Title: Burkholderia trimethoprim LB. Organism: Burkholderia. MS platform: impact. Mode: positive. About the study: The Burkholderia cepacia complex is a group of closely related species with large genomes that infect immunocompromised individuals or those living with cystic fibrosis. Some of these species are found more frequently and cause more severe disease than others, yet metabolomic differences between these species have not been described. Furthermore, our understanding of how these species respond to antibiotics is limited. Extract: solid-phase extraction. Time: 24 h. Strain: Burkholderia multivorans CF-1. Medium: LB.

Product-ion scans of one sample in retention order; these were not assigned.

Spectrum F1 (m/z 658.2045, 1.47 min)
#,MZ,RA (%)
1,120.0805,21
2,231.1122,38
3,232.1153,4
4,259.1071,75
5,260.1104,9
6,276.1336,100
7,277.1368,12
8,312.0388,13
9,314.0372,6
10,365.0654,2
11,383.0772,15
12,384.0814,2
13,385.0731,7

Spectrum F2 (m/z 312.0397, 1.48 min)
#,MZ,RA (%)
1,104.0264,14
2,137.0232,11
3,140.0031,7
4,150.0547,5
5,155.0335,7
6,294.0295,17
7,296.0270,6
8,310.2118,10
9,312.0398,100

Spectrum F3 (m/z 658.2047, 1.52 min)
#,MZ,RA (%)
1,120.0804,19
2,231.1122,37
3,232.1151,4
4,259.1073,71
5,260.1100,7
6,276.1335,100
7,277.1363,10
8,312.0391,11
9,314.0374,6
10,383.0767,13
11,385.0741,6
12,397.0909,2
13,656.3208,3

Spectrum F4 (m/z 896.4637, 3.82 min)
#,MZ,RA (%)
1,70.0654,8
2,169.1331,18
3,183.1491,16
4,197.1290,29
5,211.1441,35
6,213.1231,24
7,229.1553,17
8,263.1388,19
9,326.2076,54
10,346.1515,16
11,360.1919,48
12,361.1958,9
13,363.1776,15
14,439.2916,100
15,440.2940,20
16,446.2139,13
17,459.2604,80
18,460.2646,15
19,474.2101,51
20,475.2132,10
21,684.3456,14
22,896.4609,83

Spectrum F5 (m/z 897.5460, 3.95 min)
#,MZ,RA (%)
1,70.0653,8
2,126.0550,4
3,169.1331,16
4,183.1488,16
5,197.1281,30
6,198.1316,3
7,211.1438,33
8,212.1474,4
9,213.1228,4
10,229.1542,14
11,263.1385,15
12,326.2068,53
13,327.2106,9
14,360.1914,42
15,361.1947,9
16,439.2910,100
17,440.2946,25
18,441.2970,3
19,459.2597,80
20,460.2630,20
21,461.2693,5
22,474.2094,8

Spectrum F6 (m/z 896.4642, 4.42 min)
#,MZ,RA (%)
1,169.1327,7
2,183.1489,6
3,197.1284,13
4,211.1440,15
5,213.1225,27
6,263.1377,5
7,266.1241,10
8,326.2076,19
9,346.1501,19
10,360.1918,17
11,363.1770,17
12,439.2904,33
13,440.2948,6
14,446.2143,13
15,459.2598,28
16,474.2091,57
17,475.2118,13
18,571.2620,10
19,656.3497,9
20,684.3452,17
21,685.3493,5
22,896.4590,100

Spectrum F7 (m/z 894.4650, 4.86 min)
#,MZ,RA (%)
1,326.2076,2
2,360.1928,1
3,439.2897,1
4,466.2429,1
5,872.4474,3
6,872.9501,3
7,873.4550,2
8,894.4617,100

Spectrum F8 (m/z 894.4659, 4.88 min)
#,MZ,RA (%)
1,326.2085,2
2,360.1913,1
3,466.2440,1
4,872.4479,3
5,872.9504,2
6,873.4530,2
7,885.9573,1
8,894.4624,100

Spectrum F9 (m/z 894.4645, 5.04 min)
#,MZ,RA (%)
1,466.2408,2
2,467.2460,1
3,579.3251,1
4,872.4509,4
5,872.9526,3
6,873.4520,2
7,873.9554,1
8,885.4596,1
9,885.9547,1
10,886.4539,1
11,894.4630,100

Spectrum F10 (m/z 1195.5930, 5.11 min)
#,MZ,RA (%)
1,213.1229,2
2,326.2066,2
3,894.4615,100
4,894.9623,100
5,895.4634,54
6,895.9650,21
7,896.4636,5
8,1195.5901,76

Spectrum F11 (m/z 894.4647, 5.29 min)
#,MZ,RA (%)
1,466.2411,2
2,579.3251,1
3,678.3941,1
4,872.4520,5
5,872.9536,4
6,873.4542,2
7,873.9555,1
8,885.4616,1
9,885.9565,1
10,886.4578,1
11,894.4637,100

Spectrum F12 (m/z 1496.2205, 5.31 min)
#,MZ,RA (%)
1,894.4612,97
2,894.9630,100
3,895.4650,52
4,895.9656,21
5,896.4670,7
6,1195.0898,32
7,1195.5903,45
8,1196.0918,32
9,1196.5950,16
10,1197.0966,7
11,1496.2198,68

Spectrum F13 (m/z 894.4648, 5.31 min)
#,MZ,RA (%)
1,466.2409,2
2,579.3254,1
3,678.3934,1
4,872.4518,5
5,872.9536,4
6,873.4555,3
7,873.9549,1
8,885.4590,1
9,885.9579,1
10,886.4579,1
11,894.4641,100

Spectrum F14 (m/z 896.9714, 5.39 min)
#,MZ,RA (%)
1,872.4518,4
2,872.9532,4
3,873.4548,3
4,894.4650,80
5,894.9673,100
6,895.4675,57

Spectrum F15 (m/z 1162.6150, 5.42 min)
#,MZ,RA (%)
1,360.1917,7
2,361.1943,2
3,894.4630,100
4,894.9640,96
5,895.4655,50
6,895.9662,18
7,896.4696,7
8,1162.6136,56

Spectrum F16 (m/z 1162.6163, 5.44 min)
#,MZ,RA (%)
1,360.1918,6
2,558.3306,2
3,894.4629,99
4,894.9644,100
5,895.4661,48
6,895.9669,19
7,896.4691,5
8,1162.6166,55

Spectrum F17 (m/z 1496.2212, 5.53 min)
#,MZ,RA (%)
1,894.4620,98
2,894.9635,100
3,895.4653,50
4,895.9670,19
5,896.4651,5
6,1195.0897,25
7,1195.5940,37
8,1196.0930,28
9,1196.5939,14
10,1197.0948,7
11,1496.2205,54

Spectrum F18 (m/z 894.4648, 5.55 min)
#,MZ,RA (%)
1,466.2404,2
2,579.3243,1
3,678.3935,1
4,872.4520,5
5,872.9531,5
6,873.4543,3
7,873.9565,1
8,885.4589,1
9,885.9572,2
10,886.4570,1
11,894.4646,100

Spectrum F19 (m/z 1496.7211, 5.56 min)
#,MZ,RA (%)
1,894.4611,100
2,894.9625,100
3,895.4650,53
4,895.9661,19
5,896.4672,6
6,1195.0901,28
7,1195.5908,35
8,1196.0924,27
9,1196.5922,14
10,1197.0927,6
11,1496.7208,51

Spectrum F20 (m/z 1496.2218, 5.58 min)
#,MZ,RA (%)
1,894.4612,100
2,894.9623,98
3,895.4642,53
4,895.9658,19
5,896.4672,6
6,1195.0892,27
7,1195.5906,41
8,1196.0917,29
9,1196.5941,14
10,1197.0934,6
11,1197.5939,2
12,1496.2203,54

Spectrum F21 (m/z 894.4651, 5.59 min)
#,MZ,RA (%)
1,466.2408,2
2,579.3256,1
3,678.3951,1
4,872.4530,5
5,872.9539,4
6,873.4556,2
7,873.9575,1
8,885.4600,1
9,885.9579,1
10,886.4577,1
11,894.4648,100

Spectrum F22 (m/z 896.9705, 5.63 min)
#,MZ,RA (%)
1,872.4508,3
2,872.9514,4
3,894.4629,77
4,894.9647,100
5,895.4658,53

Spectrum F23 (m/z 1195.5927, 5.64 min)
#,MZ,RA (%)
1,894.4626,100
2,894.9638,96
3,895.4651,53
4,895.9661,19
5,896.4685,5
6,1195.5923,66

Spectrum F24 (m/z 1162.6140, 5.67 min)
#,MZ,RA (%)
1,360.1921,13
2,602.2656,10
3,624.2476,7
4,625.2523,6
5,894.4623,96
6,894.9641,100
7,895.4641,53
8,895.9677,20
9,896.4645,4
10,1162.6151,56

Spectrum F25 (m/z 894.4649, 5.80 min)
#,MZ,RA (%)
1,217.1334,2
2,245.1287,2
3,326.2069,1
4,340.1330,2
5,360.1924,3
6,466.2425,1
7,602.2620,4
8,603.2683,1
9,872.4448,3
10,872.9513,3
11,873.4473,1
12,894.4611,100

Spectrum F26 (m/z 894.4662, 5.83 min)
#,MZ,RA (%)
1,217.1328,2
2,245.1278,1
3,326.2074,1
4,340.1328,2
5,360.1919,2
6,466.2412,1
7,602.2646,4
8,603.2662,2
9,872.4490,3
10,872.9513,3
11,873.4521,2
12,894.4615,100

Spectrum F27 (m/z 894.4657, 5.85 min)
#,MZ,RA (%)
1,217.1326,2
2,245.1282,2
3,326.2073,3
4,340.1327,2
5,360.1910,2
6,466.2417,1
7,602.2635,3
8,872.4489,4
9,872.9531,4
10,885.9550,1
11,894.4623,100

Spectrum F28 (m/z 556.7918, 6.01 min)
#,MZ,RA (%)
1,70.0651,24
2,116.0707,4
3,133.0606,4
4,148.0757,12
5,155.0810,11
6,183.1497,11
7,213.0873,8
8,217.1331,8
9,219.1487,7
10,230.1131,100
11,231.1157,12
12,245.1277,6
13,247.1434,13
14,252.1350,6
15,275.1390,14
16,337.2238,11
17,365.2191,8
18,556.7898,8

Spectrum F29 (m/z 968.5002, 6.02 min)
#,MZ,RA (%)
1,613.3104,1
2,945.9809,2
3,946.4869,2
4,946.9910,1
5,947.4879,1
6,958.9938,1
7,959.4885,1
8,968.4964,100

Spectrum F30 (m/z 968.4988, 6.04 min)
#,MZ,RA (%)
1,613.3089,1
2,945.9824,2
3,946.4849,2
4,946.9857,1
5,958.9918,1
6,959.4828,1
7,959.9889,1
8,968.4969,100
